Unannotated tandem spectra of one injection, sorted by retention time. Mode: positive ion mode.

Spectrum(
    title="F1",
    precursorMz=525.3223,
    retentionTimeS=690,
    ms2=[(107.0475, 1), (113.0623, 1), (121.0974, 1), (147.1162, 1), (174.1420, 1), (176.0442, 1), (183.0901, 1), (184.8877, 1), (191.1003, 1), (203.0686, 1), (221.1159, 2), (235.0638, 1), (254.0615, 1), (265.0819, 4), (267.1745, 1), (369.2023, 2), (445.3998, 1), (484.4940, 1), (493.9607, 1), (522.4274, 1), (523.3061, 10), (525.3228, 100)]
)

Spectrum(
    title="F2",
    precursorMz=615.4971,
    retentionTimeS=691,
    ms2=[(81.0694, 21), (95.0856, 20), (121.0276, 20), (121.0989, 20), (145.0994, 28), (166.0517, 17), (177.0535, 21), (187.1564, 15), (197.0765, 16), (201.0520, 23), (243.1845, 16), (261.2376, 17), (335.2519, 17), (336.2588, 18), (337.2705, 21), (339.2973, 21), (396.2472, 20), (507.3228, 15), (597.4854, 27), (598.4868, 17), (613.3336, 25), (615.4916, 100)]
)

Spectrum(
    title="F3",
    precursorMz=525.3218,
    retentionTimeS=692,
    ms2=[(175.0397, 1), (265.0828, 2), (266.0875, 1), (267.0994, 1), (349.1890, 1), (421.3076, 1), (522.5972, 1), (523.3056, 1), (523.3408, 1), (525.3231, 100)]
)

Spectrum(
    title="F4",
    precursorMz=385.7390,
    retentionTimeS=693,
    ms2=[(83.0850, 61), (85.0276, 99), (87.0443, 56), (93.0334, 51), (111.1101, 52), (123.0426, 45), (162.1345, 52), (173.9689, 53), (183.0054, 51), (213.0535, 75), (231.2173, 48), (235.1258, 63), (243.1744, 67), (253.1039, 99), (305.1195, 44), (308.0912, 55), (310.1401, 48), (313.1406, 55), (345.2580, 52), (349.1477, 49), (383.2830, 48), (384.1659, 100)]
)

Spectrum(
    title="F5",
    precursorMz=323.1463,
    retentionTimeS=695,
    ms2=[(111.1164, 6), (133.1070, 6), (134.1017, 5), (152.0614, 5), (165.0688, 9), (165.0881, 5), (179.1396, 5), (183.0704, 7), (186.2207, 5), (192.8728, 6), (193.0787, 7), (219.1750, 7), (239.0662, 8), (241.0498, 8), (243.0639, 9), (263.1193, 5), (280.1285, 10), (281.0787, 20), (299.0929, 11), (302.1424, 6), (321.1739, 7), (323.1457, 100)]
)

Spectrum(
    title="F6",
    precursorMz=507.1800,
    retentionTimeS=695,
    ms2=[(81.0293, 13), (134.0614, 11), (148.9993, 10), (217.1233, 12), (229.0821, 11), (251.0676, 25), (256.2648, 9), (262.0045, 9), (265.0839, 91), (279.1466, 11), (281.0830, 36), (282.0900, 10), (313.1403, 10), (380.2704, 10), (393.1130, 9), (409.1428, 11), (504.3376, 11), (505.2301, 18), (505.2745, 12), (505.3156, 12), (505.3906, 16), (507.1783, 100)]
)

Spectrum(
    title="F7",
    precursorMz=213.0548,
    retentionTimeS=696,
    ms2=[(95.0859, 7), (107.0834, 8), (111.0793, 12), (112.0747, 9), (115.9656, 5), (130.9315, 3), (139.9877, 12), (141.9842, 11), (143.9876, 8), (152.0372, 8), (153.0864, 7), (155.0618, 8), (171.0312, 8), (176.0430, 7), (179.1005, 6), (179.9848, 4), (185.0616, 32), (198.0838, 6), (213.0571, 100)]
)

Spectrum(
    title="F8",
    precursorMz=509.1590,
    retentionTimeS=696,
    ms2=[(150.9723, 8), (179.0453, 6), (183.0501, 10), (189.1017, 7), (219.0594, 6), (228.2329, 12), (251.0694, 37), (252.0757, 8), (265.0860, 45), (266.0883, 12), (277.1408, 9), (280.9807, 6), (281.0789, 66), (282.0917, 10), (299.0909, 29), (299.1289, 7), (393.1901, 8), (446.3481, 8), (507.1193, 11), (507.1798, 100), (507.3141, 12), (507.4031, 15)]
)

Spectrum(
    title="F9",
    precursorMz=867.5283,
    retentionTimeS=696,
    ms2=[(95.0831, 12), (159.1145, 17), (189.0565, 13), (203.1787, 13), (241.0436, 15), (265.0854, 21), (267.0645, 11), (288.0879, 14), (357.2326, 11), (381.2985, 23), (415.2042, 12), (443.2206, 13), (445.1965, 14), (460.2155, 21), (461.2243, 13), (465.2380, 12), (515.2896, 13), (641.5090, 60), (642.5146, 52), (864.5517, 19), (865.4289, 20), (867.5322, 100)]
)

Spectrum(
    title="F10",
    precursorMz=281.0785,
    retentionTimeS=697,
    ms2=[(86.0875, 55), (100.0724, 58), (123.1125, 42), (139.1469, 35), (149.1242, 36), (170.1444, 45), (175.0638, 72), (179.1747, 48), (180.0791, 59), (183.1627, 58), (197.0786, 70), (213.0465, 58), (221.1126, 29), (223.0967, 30), (245.2212, 39), (247.2458, 77), (251.9757, 49), (262.8966, 41), (263.2337, 35), (265.2550, 100), (279.1437, 32), (281.0794, 77)]
)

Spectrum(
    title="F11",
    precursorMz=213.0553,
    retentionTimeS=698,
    ms2=[(116.0726, 11), (126.9679, 5), (130.0752, 6), (157.0658, 11), (168.1207, 8), (184.0531, 6), (185.0577, 11), (194.1133, 5), (198.1060, 7), (211.0775, 7), (213.0562, 100)]
)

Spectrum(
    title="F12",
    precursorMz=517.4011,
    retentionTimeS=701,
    ms2=[(101.9740, 2), (121.0301, 5), (169.1200, 3), (197.0734, 2), (207.1005, 2), (213.0484, 2), (215.0641, 2), (217.0498, 2), (253.1488, 3), (254.1086, 3), (258.1202, 2), (294.7950, 2), (325.1635, 2), (333.2063, 2), (383.1629, 2), (398.2255, 3), (427.2126, 3), (514.2645, 5), (514.9971, 3), (515.2411, 5), (515.2878, 2), (517.4037, 100)]
)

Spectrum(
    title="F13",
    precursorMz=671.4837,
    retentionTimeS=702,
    ms2=[(81.0252, 11), (97.0317, 10), (159.1151, 19), (197.0407, 13), (197.0831, 12), (211.0088, 11), (223.1036, 11), (243.1644, 14), (310.0716, 16), (325.1367, 18), (333.2017, 16), (335.2177, 36), (336.1754, 10), (345.2340, 42), (346.2456, 22), (349.1377, 28), (629.7404, 12), (636.5478, 11), (668.4561, 16), (669.3520, 11), (669.4720, 27), (671.4923, 100)]
)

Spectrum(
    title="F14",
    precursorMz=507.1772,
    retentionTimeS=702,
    ms2=[(93.0742, 16), (123.0407, 13), (123.0777, 14), (127.0388, 13), (128.0610, 13), (202.1704, 14), (235.0921, 30), (251.0670, 42), (256.1358, 13), (265.0809, 29), (275.1683, 14), (279.2523, 14), (281.0768, 100), (386.1118, 18), (388.1316, 16), (401.2819, 13), (465.1751, 13), (505.2190, 14), (505.2787, 35), (505.3600, 30), (505.3987, 22), (507.1810, 60)]
)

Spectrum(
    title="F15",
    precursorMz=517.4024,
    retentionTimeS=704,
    ms2=[(121.0293, 8), (134.0608, 8), (181.0837, 8), (202.0952, 9), (239.0872, 9), (243.0931, 10), (245.1277, 9), (258.2473, 9), (259.0950, 16), (274.0711, 12), (299.0617, 20), (326.9686, 8), (328.9663, 9), (331.2169, 10), (354.1368, 9), (514.2861, 9), (515.2044, 9), (515.2527, 10), (515.3057, 10), (515.3342, 8), (515.4031, 16), (517.4006, 100)]
)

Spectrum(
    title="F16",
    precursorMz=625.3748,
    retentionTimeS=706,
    ms2=[(123.0405, 1), (123.1201, 1), (195.1009, 1), (219.1712, 1), (232.0973, 1), (233.1911, 1), (243.1686, 1), (253.1036, 1), (311.2962, 1), (312.3026, 1), (339.1424, 1), (394.2390, 2), (497.2433, 1), (599.4111, 1), (607.1926, 1), (609.4259, 1), (609.4566, 1), (622.0320, 1), (623.3132, 2), (623.3756, 2), (623.4075, 2), (625.3768, 100)]
)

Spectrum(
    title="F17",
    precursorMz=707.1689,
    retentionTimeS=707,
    ms2=[(207.0316, 1), (276.2693, 4), (283.0419, 2), (285.0094, 2), (298.0835, 2), (299.0695, 2), (300.0621, 2), (301.0560, 1), (355.0724, 2), (356.0718, 1), (357.0739, 2), (361.0287, 1), (371.1045, 2), (372.1071, 1), (373.0959, 2), (374.1071, 2), (431.0977, 1), (447.1232, 4), (525.2607, 1), (530.5103, 2), (705.5020, 2), (707.1689, 100)]
)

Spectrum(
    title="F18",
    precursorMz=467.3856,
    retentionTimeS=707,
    ms2=[(109.0972, 12), (121.0287, 14), (123.1135, 13), (124.0432, 12), (155.1067, 12), (189.0553, 22), (192.0771, 12), (207.0293, 15), (211.0408, 15), (229.0878, 22), (239.0694, 15), (243.1018, 12), (261.1024, 14), (290.0685, 15), (300.0823, 14), (349.1915, 15), (423.2635, 16), (465.1821, 18), (465.2532, 27), (465.3333, 17), (465.3765, 29), (467.3892, 100)]
)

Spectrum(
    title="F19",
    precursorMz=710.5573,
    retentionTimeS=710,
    ms2=[(121.0996, 27), (135.1178, 30), (138.0611, 22), (159.1124, 37), (167.9944, 24), (187.0366, 43), (203.0721, 36), (229.0873, 28), (276.2704, 100), (293.1318, 28), (366.3545, 27), (382.0704, 23), (438.1921, 23), (485.3550, 24), (516.4167, 25), (518.4960, 26), (531.4937, 26), (707.1708, 66), (707.4155, 26), (707.5359, 43), (708.1655, 61), (710.5607, 90)]
)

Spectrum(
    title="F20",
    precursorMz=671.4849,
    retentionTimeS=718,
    ms2=[(100.0467, 2), (123.0429, 3), (151.1107, 2), (243.0124, 2), (259.0873, 3), (273.0643, 4), (317.2117, 2), (333.2047, 19), (334.2042, 5), (339.2984, 2), (340.1572, 2), (345.2391, 3), (346.2512, 3), (349.1432, 6), (350.1479, 3), (389.2268, 8), (428.2867, 2), (668.5617, 2), (669.3275, 3), (669.4656, 5), (669.5643, 3), (671.4847, 100)]
)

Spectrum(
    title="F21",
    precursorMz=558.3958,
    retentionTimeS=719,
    ms2=[(81.0702, 16), (83.0847, 5), (93.0707, 5), (121.0313, 12), (135.1190, 8), (159.1173, 5), (166.0499, 38), (239.1277, 5), (292.1681, 5), (311.1124, 5), (324.1995, 5), (328.1867, 11), (395.2917, 6), (396.2543, 100), (397.2556, 44), (398.2564, 6), (555.3867, 13), (555.4508, 8), (556.2708, 6), (556.3124, 6), (556.3521, 7), (558.4032, 16)]
)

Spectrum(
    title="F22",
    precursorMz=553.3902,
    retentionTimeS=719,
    ms2=[(81.0702, 17), (121.0293, 11), (123.0411, 12), (163.1536, 6), (166.0517, 23), (209.1248, 5), (260.2398, 17), (281.2911, 5), (296.2621, 15), (298.3435, 8), (337.1909, 8), (338.1085, 8), (396.2545, 25), (514.4656, 6), (532.4761, 11), (533.4809, 10), (550.3659, 6), (550.6271, 53), (551.3836, 23), (551.5304, 6), (551.6292, 29), (553.3914, 100)]
)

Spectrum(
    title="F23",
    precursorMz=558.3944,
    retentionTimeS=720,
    ms2=[(81.0687, 19), (121.0284, 11), (122.0322, 5), (150.0563, 6), (163.1512, 12), (166.0499, 36), (179.0649, 6), (181.0833, 4), (234.1130, 4), (237.1064, 6), (310.1093, 5), (310.3697, 4), (396.2541, 100), (397.2565, 26), (398.2629, 4), (555.2773, 5), (555.3510, 7), (555.3760, 7), (555.4387, 9), (556.3129, 5), (556.3974, 4), (558.3976, 18)]
)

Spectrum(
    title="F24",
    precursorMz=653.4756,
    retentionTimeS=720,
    ms2=[(85.0280, 5), (120.9880, 6), (156.0066, 5), (161.0631, 6), (161.1295, 8), (233.1575, 7), (246.9777, 5), (271.1923, 6), (340.1657, 5), (346.2409, 6), (349.1539, 7), (352.1443, 5), (373.2545, 11), (451.2671, 6), (613.4910, 5), (619.5104, 5), (639.5408, 6), (650.4136, 12), (651.3491, 9), (651.4077, 11), (651.4800, 12), (653.4749, 100)]
)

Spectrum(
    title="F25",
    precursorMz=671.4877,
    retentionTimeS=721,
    ms2=[(119.0860, 16), (125.0587, 12), (171.0426, 16), (201.1674, 13), (215.0361, 12), (333.1979, 17), (345.2394, 14), (346.2400, 14), (349.1369, 11), (389.2349, 12), (421.1556, 16), (427.2209, 16), (512.3099, 10), (557.4501, 10), (583.5389, 14), (601.4669, 11), (611.4218, 11), (668.4523, 13), (668.5343, 15), (669.3434, 15), (669.4758, 40), (671.4846, 100)]
)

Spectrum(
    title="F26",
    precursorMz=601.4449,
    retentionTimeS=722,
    ms2=[(81.0313, 11), (97.0318, 3), (119.0834, 4), (123.0417, 7), (147.1185, 3), (165.9079, 4), (243.1693, 4), (249.2305, 3), (265.1010, 3), (291.1945, 17), (292.2019, 3), (323.1054, 3), (339.1451, 4), (342.3626, 3), (345.2436, 18), (347.2118, 4), (585.4553, 3), (589.2841, 3), (599.2203, 3), (599.4532, 4), (599.4986, 6), (601.4434, 100)]
)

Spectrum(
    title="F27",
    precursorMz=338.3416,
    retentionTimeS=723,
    ms2=[(86.0642, 10), (97.0669, 19), (102.0908, 11), (109.1025, 19), (111.1166, 11), (112.0852, 8), (125.0935, 8), (125.1352, 9), (135.1178, 20), (139.1110, 11), (164.9046, 9), (165.0976, 8), (183.0614, 12), (199.0241, 9), (199.1915, 10), (200.1954, 8), (200.8563, 9), (254.2805, 8), (298.1050, 12), (322.2368, 8), (333.0595, 10), (338.3459, 100)]
)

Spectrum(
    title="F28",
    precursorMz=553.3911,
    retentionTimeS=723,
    ms2=[(120.0932, 3), (121.0295, 3), (161.1291, 5), (193.0527, 3), (215.0940, 3), (282.2825, 4), (295.1543, 3), (298.3455, 5), (310.0803, 3), (327.1525, 4), (338.1098, 5), (369.1925, 3), (425.2332, 3), (482.2545, 3), (533.4672, 3), (550.5269, 3), (550.6289, 44), (551.2720, 4), (551.3630, 10), (551.5157, 6), (551.6281, 20), (553.3911, 100)]
)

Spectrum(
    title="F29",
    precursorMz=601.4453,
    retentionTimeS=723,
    ms2=[(81.0284, 21), (83.0485, 16), (113.0604, 29), (123.0409, 24), (125.0537, 18), (142.1207, 15), (162.1832, 15), (194.9974, 19), (195.1026, 15), (212.0991, 15), (219.1339, 15), (223.0919, 15), (231.7979, 15), (247.2106, 16), (291.1935, 16), (345.2410, 90), (347.2556, 16), (463.3818, 14), (512.3425, 18), (598.4940, 19), (599.4612, 31), (601.4387, 100)]
)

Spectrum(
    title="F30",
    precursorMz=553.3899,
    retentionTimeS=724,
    ms2=[(97.0673, 8), (121.0269, 6), (147.1171, 8), (166.0511, 6), (177.0892, 6), (235.1328, 6), (260.2372, 8), (293.1494, 6), (298.3469, 21), (310.1043, 8), (338.1029, 18), (344.2129, 6), (387.2621, 6), (396.2585, 6), (489.3167, 6), (550.6322, 100), (551.0134, 6), (551.2570, 9), (551.3697, 34), (551.5035, 9), (551.6302, 37), (553.3888, 52)]
)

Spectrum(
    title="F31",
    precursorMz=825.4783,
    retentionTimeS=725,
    ms2=[(80.9473, 2), (137.0547, 3), (197.0772, 2), (210.0839, 4), (242.0711, 2), (245.1204, 2), (256.1387, 2), (265.1497, 2), (277.1469, 2), (285.1824, 2), (287.2481, 2), (297.1144, 2), (365.1870, 2), (533.7758, 2), (565.4247, 3), (696.5569, 2), (821.5635, 2), (821.6225, 2), (822.4788, 2), (823.4660, 5), (823.5051, 4), (825.4792, 100)]
)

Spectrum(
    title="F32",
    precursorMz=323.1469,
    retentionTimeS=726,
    ms2=[(81.0698, 13), (83.0875, 13), (87.0795, 11), (110.0328, 10), (138.0985, 10), (143.0539, 9), (145.0654, 10), (158.0721, 9), (171.1181, 13), (177.1669, 9), (203.8864, 10), (208.0909, 9), (217.0469, 11), (241.0483, 14), (259.8912, 11), (261.8882, 22), (266.1182, 12), (281.0792, 100), (282.0900, 17), (297.1127, 26), (321.1725, 11), (321.2391, 10)]
)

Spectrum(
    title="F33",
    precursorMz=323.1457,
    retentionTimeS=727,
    ms2=[(81.0720, 4), (145.1066, 5), (153.1010, 5), (155.0827, 4), (179.0619, 4), (195.0315, 4), (203.8577, 4), (219.1723, 5), (227.0887, 4), (239.0700, 7), (241.0731, 5), (259.1010, 4), (261.8895, 5), (265.1058, 5), (281.0792, 23), (287.1059, 4), (294.0804, 7), (295.0792, 5), (299.0855, 5), (321.1235, 5), (321.1420, 5), (323.1470, 100)]
)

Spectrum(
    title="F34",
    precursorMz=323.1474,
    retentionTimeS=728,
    ms2=[(145.0623, 5), (202.8678, 4), (211.0737, 6), (220.8679, 10), (223.2222, 6), (225.0885, 5), (226.0581, 8), (239.0692, 12), (241.0511, 5), (247.0915, 5), (253.0820, 6), (253.1195, 4), (255.0639, 4), (261.8954, 7), (281.0827, 21), (285.1104, 5), (297.1094, 5), (305.1600, 6), (321.1388, 6), (321.1688, 5), (321.1936, 4), (323.1429, 100)]
)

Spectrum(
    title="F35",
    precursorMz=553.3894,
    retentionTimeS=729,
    ms2=[(123.0414, 13), (139.0723, 6), (140.0788, 5), (189.7876, 7), (221.0621, 6), (232.0902, 6), (236.9981, 7), (238.1291, 6), (243.0389, 7), (260.2347, 10), (282.2880, 9), (294.1909, 6), (329.1715, 6), (533.4650, 6), (550.2646, 10), (550.6274, 100), (551.2890, 12), (551.3293, 9), (551.3840, 19), (551.5433, 6), (551.6403, 36), (553.3904, 47)]
)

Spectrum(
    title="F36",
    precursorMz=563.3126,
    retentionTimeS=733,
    ms2=[(119.0847, 7), (131.0920, 8), (162.1354, 8), (180.0730, 9), (197.0824, 7), (201.1692, 8), (229.0898, 9), (274.2561, 7), (282.2788, 25), (310.3126, 18), (317.1856, 9), (351.1424, 9), (403.1910, 44), (404.1927, 24), (473.4333, 7), (491.2845, 8), (505.3151, 11), (560.4727, 11), (561.1402, 11), (561.3405, 10), (561.3712, 9), (563.3118, 100)]
)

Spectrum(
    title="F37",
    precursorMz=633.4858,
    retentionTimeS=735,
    ms2=[(175.0360, 10), (178.0741, 10), (183.0366, 11), (203.1411, 10), (217.1340, 9), (262.2691, 10), (279.1947, 10), (284.1311, 9), (372.2906, 10), (396.0718, 10), (517.3986, 47), (518.4090, 30), (533.2736, 10), (559.4232, 14), (560.4371, 12), (575.4435, 16), (630.4413, 29), (630.4994, 26), (631.3209, 28), (631.4623, 25), (631.5322, 17), (633.4819, 100)]
)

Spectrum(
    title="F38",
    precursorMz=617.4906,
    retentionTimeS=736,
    ms2=[(133.1022, 4), (145.1017, 4), (148.0489, 5), (179.1408, 5), (214.1808, 4), (229.0693, 4), (253.1436, 9), (295.1558, 4), (327.2372, 4), (360.3295, 5), (517.4027, 5), (572.7191, 4), (597.4911, 5), (614.4467, 7), (614.4869, 8), (614.5315, 4), (615.2714, 5), (615.3362, 5), (615.4351, 13), (615.4957, 35), (615.5786, 72), (617.4936, 100)]
)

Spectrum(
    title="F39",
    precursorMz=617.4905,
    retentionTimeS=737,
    ms2=[(90.9757, 4), (97.0657, 3), (117.9615, 3), (123.0396, 6), (161.1348, 4), (164.9866, 3), (175.1502, 3), (184.8852, 4), (190.0910, 4), (197.0766, 5), (224.1214, 4), (225.1589, 4), (268.9749, 3), (281.0903, 4), (293.2120, 3), (311.1447, 4), (380.1771, 4), (473.3155, 4), (615.4115, 4), (615.4871, 30), (615.5807, 100), (617.4904, 68)]
)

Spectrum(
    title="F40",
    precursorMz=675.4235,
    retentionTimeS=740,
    ms2=[(113.0569, 8), (115.0755, 8), (123.0421, 17), (189.0596, 11), (191.1006, 11), (223.0973, 11), (229.0764, 8), (237.1114, 17), (267.0599, 8), (281.0772, 14), (315.1854, 9), (430.3756, 11), (549.4775, 8), (550.5002, 12), (551.5118, 8), (629.5018, 8), (655.3468, 9), (672.3243, 12), (673.3366, 9), (673.4391, 10), (673.5054, 44), (675.4213, 100)]
)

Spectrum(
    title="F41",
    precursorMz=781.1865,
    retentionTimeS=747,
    ms2=[(90.9778, 3), (166.0491, 3), (195.0980, 5), (207.0630, 3), (226.9493, 3), (253.1392, 3), (266.9994, 4), (268.9924, 4), (295.2406, 3), (299.0610, 7), (355.0702, 7), (356.0754, 7), (371.0971, 5), (372.1078, 8), (405.3325, 3), (540.1721, 3), (574.4782, 6), (767.5721, 4), (777.4758, 4), (779.3831, 3), (779.5917, 5), (781.1867, 100)]
)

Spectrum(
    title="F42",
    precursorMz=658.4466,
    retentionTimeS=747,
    ms2=[(85.0639, 17), (107.0829, 17), (121.0271, 17), (165.0523, 16), (166.0506, 19), (169.1205, 36), (183.0635, 17), (225.0376, 19), (232.0940, 22), (267.0025, 18), (317.2096, 18), (328.1891, 17), (371.1055, 20), (496.3025, 74), (497.3131, 54), (498.3080, 15), (574.4810, 33), (575.4843, 15), (610.4113, 22), (655.4941, 100), (656.4988, 48), (658.4457, 25)]
)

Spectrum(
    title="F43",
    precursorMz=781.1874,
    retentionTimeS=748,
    ms2=[(95.0915, 9), (135.1167, 16), (162.0989, 10), (163.1471, 14), (167.0585, 9), (299.0606, 10), (319.2582, 9), (339.2860, 9), (340.2959, 9), (355.0771, 13), (359.2168, 13), (365.1537, 9), (373.1062, 10), (411.2023, 11), (493.1194, 12), (580.4551, 14), (712.2993, 9), (761.5610, 11), (777.5273, 15), (777.5702, 18), (778.5974, 10), (781.1866, 100)]
)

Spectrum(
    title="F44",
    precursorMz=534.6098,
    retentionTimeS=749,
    ms2=[(79.0722, 3), (81.0866, 3), (83.1051, 3), (95.1060, 3), (105.0237, 5), (119.1123, 3), (233.2771, 6), (234.2783, 3), (245.2797, 8), (250.3107, 16), (262.3135, 100), (263.3156, 20), (272.3194, 8), (280.3271, 18), (281.3324, 4), (282.3432, 4), (504.5905, 9), (505.6009, 6), (516.5960, 37), (517.6000, 13), (518.6185, 4), (534.6090, 60)]
)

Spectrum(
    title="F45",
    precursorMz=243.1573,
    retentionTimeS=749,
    ms2=[(117.0934, 6), (131.0785, 45), (144.0870, 4), (159.0792, 15), (173.1009, 16), (175.0821, 6), (177.0958, 6), (183.1256, 4), (184.1248, 4), (185.1006, 5), (187.0830, 15), (189.0984, 62), (190.1012, 8), (199.1211, 5), (201.1010, 36), (202.1034, 5), (211.1228, 5), (212.1283, 7), (213.1056, 6), (215.1185, 7), (227.1235, 5), (243.1569, 100)]
)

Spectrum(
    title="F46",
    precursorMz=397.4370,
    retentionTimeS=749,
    ms2=[(81.0861, 8), (83.1055, 11), (95.1074, 6), (97.0853, 6), (97.1231, 11), (105.0957, 5), (111.1420, 9), (121.0919, 100), (122.0938, 9), (123.0691, 7), (135.1108, 7), (137.1662, 5), (147.1156, 6), (151.1810, 6), (161.1330, 14), (165.1999, 10), (179.2195, 14), (237.1602, 5), (313.3275, 6), (395.2511, 6), (395.2923, 7), (397.4361, 51)]
)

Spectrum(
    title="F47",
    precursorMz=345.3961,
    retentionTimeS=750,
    ms2=[(81.0682, 76), (107.1336, 22), (115.1267, 14), (125.1142, 100), (147.0665, 13), (153.1270, 13), (165.1330, 17), (167.1629, 13), (176.1526, 20), (193.1208, 16), (204.1920, 13), (205.1739, 14), (243.2873, 31), (254.0052, 13), (256.9984, 16), (265.0855, 14), (272.1159, 15), (295.8194, 17), (305.8523, 14), (343.2994, 22), (343.3293, 16), (345.3945, 53)]
)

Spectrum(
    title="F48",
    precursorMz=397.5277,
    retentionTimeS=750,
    ms2=[(81.1069, 28), (121.1185, 100), (132.1015, 17), (158.1098, 14), (161.1696, 26), (161.2058, 20), (179.1511, 20), (179.1848, 14), (185.1432, 17), (193.1764, 14), (206.1917, 16), (208.1671, 14), (209.1748, 32), (228.0629, 14), (249.2664, 14), (251.1779, 14), (267.2414, 21), (321.2823, 16), (324.3106, 18), (395.3433, 44), (395.3870, 23), (395.4322, 18)]
)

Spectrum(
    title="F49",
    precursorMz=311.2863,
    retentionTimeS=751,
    ms2=[(109.1498, 12), (123.0977, 30), (125.1162, 13), (135.1804, 8), (155.0320, 11), (184.9693, 11), (193.1700, 10), (200.1876, 8), (206.2223, 13), (237.2189, 24), (243.2024, 10), (250.0634, 8), (250.0912, 9), (257.1974, 9), (258.2023, 30), (269.2029, 28), (271.2918, 12), (286.1528, 11), (288.6990, 9), (309.2754, 53), (309.3056, 9), (311.2847, 100)]
)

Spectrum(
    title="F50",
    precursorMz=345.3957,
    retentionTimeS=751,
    ms2=[(81.0680, 40), (95.1256, 17), (125.1130, 67), (126.1157, 10), (131.0568, 12), (143.1234, 12), (157.1616, 10), (160.0759, 13), (161.2047, 11), (176.1520, 12), (183.1964, 20), (191.2265, 13), (197.1650, 15), (203.2548, 11), (237.1399, 10), (243.0533, 10), (243.2832, 100), (257.2655, 11), (302.2228, 12), (304.8493, 14), (323.8740, 12), (345.4000, 58)]
)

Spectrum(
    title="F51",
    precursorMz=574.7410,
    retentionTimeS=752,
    ms2=[(107.1373, 4), (125.1130, 6), (147.1908, 2), (161.2036, 3), (175.1155, 3), (182.1270, 6), (183.1818, 4), (185.2261, 3), (243.2835, 8), (327.3122, 4), (345.3949, 32), (346.4041, 7), (347.3983, 4), (349.2967, 6), (412.4280, 7), (413.4398, 4), (531.6599, 3), (556.2800, 3), (571.6764, 4), (572.5474, 3), (572.7797, 3), (574.7380, 100)]
)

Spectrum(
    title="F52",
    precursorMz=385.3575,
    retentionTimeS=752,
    ms2=[(109.1482, 12), (123.0961, 66), (137.1214, 14), (153.1266, 12), (169.1221, 15), (177.1687, 21), (180.1938, 12), (181.1708, 13), (183.1481, 20), (196.1989, 12), (197.1666, 29), (237.2180, 19), (243.2792, 19), (255.2332, 22), (281.2433, 13), (311.3049, 12), (327.3145, 12), (345.3927, 14), (383.3115, 14), (383.3447, 58), (383.3734, 38), (385.3608, 100)]
)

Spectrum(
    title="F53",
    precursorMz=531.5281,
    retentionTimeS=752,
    ms2=[(77.0223, 9), (83.1045, 8), (85.1197, 14), (97.1245, 14), (99.1364, 8), (105.0250, 99), (111.1399, 19), (123.0387, 25), (245.2795, 7), (250.3090, 10), (262.3133, 89), (263.3156, 10), (273.2480, 27), (280.3276, 9), (291.2672, 23), (345.2868, 52), (346.2905, 7), (516.5900, 13), (529.3555, 5), (529.4120, 6), (529.5778, 20), (531.5269, 100)]
)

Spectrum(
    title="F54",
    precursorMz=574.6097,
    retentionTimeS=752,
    ms2=[(81.0492, 3), (125.0882, 3), (182.0853, 3), (197.1221, 2), (243.2266, 5), (244.2214, 1), (258.1365, 1), (267.1818, 1), (318.3225, 1), (345.2610, 1), (345.3200, 16), (346.3196, 2), (349.2202, 2), (358.3585, 1), (379.3585, 1), (412.3509, 1), (571.4192, 2), (571.5097, 2), (571.5490, 2), (571.5984, 1), (572.5316, 2), (574.6117, 100)]
)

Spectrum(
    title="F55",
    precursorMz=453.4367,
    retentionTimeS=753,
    ms2=[(121.0877, 8), (151.1098, 5), (153.0271, 5), (179.1430, 5), (187.0781, 44), (188.0825, 11), (205.0968, 10), (210.1299, 5), (219.1486, 5), (221.1672, 8), (224.1429, 6), (229.1392, 21), (237.1588, 5), (245.1027, 6), (270.1759, 4), (281.2033, 6), (313.2514, 5), (391.3797, 6), (395.2870, 4), (451.3017, 6), (451.3328, 13), (453.4377, 100)]
)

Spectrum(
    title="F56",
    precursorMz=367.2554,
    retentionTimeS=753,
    ms2=[(137.0909, 46), (155.0749, 21), (165.1283, 21), (173.0617, 20), (177.1272, 35), (191.1094, 23), (237.1589, 41), (249.1694, 25), (276.2650, 19), (283.1235, 19), (294.7617, 22), (295.7630, 22), (295.9737, 21), (304.7598, 21), (305.2027, 26), (305.2802, 58), (322.8021, 20), (323.7962, 26), (331.8050, 29), (365.2304, 27), (365.2767, 58), (367.2597, 100)]
)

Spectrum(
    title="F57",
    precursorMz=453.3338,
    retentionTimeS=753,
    ms2=[(111.0029, 3), (123.0409, 4), (134.0618, 6), (164.0779, 4), (187.0365, 73), (188.0355, 3), (191.1527, 3), (205.0466, 8), (206.0847, 3), (209.0752, 3), (211.1019, 3), (221.1162, 3), (223.0959, 4), (229.0873, 9), (235.1338, 3), (252.1314, 4), (279.2438, 3), (301.0179, 3), (323.1406, 3), (395.1559, 3), (451.2274, 6), (453.3315, 100)]
)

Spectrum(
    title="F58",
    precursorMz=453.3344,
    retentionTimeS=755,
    ms2=[(124.0485, 2), (149.0529, 2), (173.0845, 2), (174.9918, 2), (187.0375, 60), (188.0408, 11), (193.0921, 3), (209.0755, 2), (229.0860, 6), (241.1921, 2), (249.1053, 2), (283.1297, 4), (295.2083, 1), (321.1294, 2), (367.1654, 2), (370.7633, 1), (417.4377, 2), (451.1413, 4), (451.1735, 2), (451.2284, 7), (451.2711, 4), (453.3359, 100)]
)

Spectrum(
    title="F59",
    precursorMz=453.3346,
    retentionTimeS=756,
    ms2=[(89.0221, 1), (123.0415, 1), (158.0356, 1), (181.0889, 2), (187.0367, 61), (188.0432, 3), (205.0495, 2), (209.0761, 2), (227.1879, 1), (229.0849, 2), (251.1286, 1), (256.2648, 1), (276.1663, 1), (323.1629, 1), (327.1704, 1), (393.2186, 1), (411.1176, 2), (451.1078, 1), (451.1563, 2), (451.2258, 5), (451.3248, 1), (453.3355, 100)]
)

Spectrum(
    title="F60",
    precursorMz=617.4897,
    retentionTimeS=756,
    ms2=[(83.0477, 2), (123.0802, 2), (197.0808, 3), (201.1261, 2), (211.0933, 3), (229.0835, 3), (293.1416, 2), (295.1074, 2), (295.1617, 3), (311.0069, 2), (331.1891, 2), (341.3009, 2), (345.9599, 2), (365.2689, 9), (449.3456, 2), (553.0050, 2), (568.1754, 2), (614.4971, 3), (615.3462, 2), (615.4894, 5), (615.5823, 12), (617.4907, 100)]
)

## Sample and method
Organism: Citrus sinensis
Instrument: maXis 4G
Preparation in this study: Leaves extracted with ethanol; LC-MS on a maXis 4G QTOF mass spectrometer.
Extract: ethanol
Material: leaf
Method: maXis 4G LC-MS
Project: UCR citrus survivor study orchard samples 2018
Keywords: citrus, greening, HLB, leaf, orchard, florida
